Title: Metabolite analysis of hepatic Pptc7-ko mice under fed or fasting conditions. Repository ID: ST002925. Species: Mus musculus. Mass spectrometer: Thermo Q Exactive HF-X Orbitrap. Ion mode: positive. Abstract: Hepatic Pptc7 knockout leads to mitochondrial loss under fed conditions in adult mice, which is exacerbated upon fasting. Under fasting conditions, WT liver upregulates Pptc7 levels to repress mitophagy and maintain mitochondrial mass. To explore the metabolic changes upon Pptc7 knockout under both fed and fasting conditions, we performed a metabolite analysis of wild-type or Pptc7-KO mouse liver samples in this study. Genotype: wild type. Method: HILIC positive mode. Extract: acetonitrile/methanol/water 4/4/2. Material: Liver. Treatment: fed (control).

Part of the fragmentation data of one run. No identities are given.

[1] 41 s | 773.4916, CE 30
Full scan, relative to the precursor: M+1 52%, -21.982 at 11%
|| peak_mz || Intensity ||
|| 398.241 || 100 ||

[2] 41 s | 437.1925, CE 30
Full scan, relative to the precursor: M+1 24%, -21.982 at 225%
|| peak_mz || Intensity ||
|| 437.193 || 100 ||
|| 303.120 || 2 ||

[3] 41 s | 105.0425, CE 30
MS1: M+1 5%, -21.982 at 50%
|| peak_mz || Intensity ||
|| 105.045 || 100 ||
|| 79.055 || 41 ||
|| 103.054 || 22 ||
|| 78.034 || 11 ||
|| 64.922 || 10 ||

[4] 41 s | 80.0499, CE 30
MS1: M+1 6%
|| peak_mz || Intensity ||
|| 80.050 || 100 ||
|| 53.039 || 1 ||

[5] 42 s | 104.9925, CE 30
|| peak_mz || Intensity ||
|| 79.055 || 100 ||
|| 103.054 || 77 ||
|| 95.050 || 26 ||
|| 63.008 || 20 ||

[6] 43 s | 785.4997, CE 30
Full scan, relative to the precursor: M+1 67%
|| peak_mz || Intensity ||
|| 123.055 || 100 ||
|| 495.265 || 95 ||
|| 551.327 || 44 ||
|| 439.202 || 16 ||
|| 607.389 || 8 ||

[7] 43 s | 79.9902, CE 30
|| peak_mz || Intensity ||
|| 53.039 || 100 ||

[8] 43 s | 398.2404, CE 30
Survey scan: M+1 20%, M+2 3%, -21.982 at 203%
|| peak_mz || Intensity ||
|| 398.241 || 100 ||

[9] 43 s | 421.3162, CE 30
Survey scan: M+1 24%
|| peak_mz || Intensity ||
|| 376.259 || 100 ||

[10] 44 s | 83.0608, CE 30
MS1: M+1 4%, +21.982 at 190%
|| peak_mz || Intensity ||
|| 83.061 || 100 ||
|| 56.050 || 4 ||
|| 55.055 || 2 ||

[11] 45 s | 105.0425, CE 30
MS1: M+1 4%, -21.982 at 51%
|| peak_mz || Intensity ||
|| 105.045 || 100 ||
|| 79.055 || 25 ||
|| 103.055 || 14 ||
|| 95.050 || 8 ||
|| 58.917 || 8 ||
|| 78.988 || 7 ||

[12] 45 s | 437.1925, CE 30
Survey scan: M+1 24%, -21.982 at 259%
|| peak_mz || Intensity ||
|| 437.193 || 100 ||
|| 303.120 || 2 ||
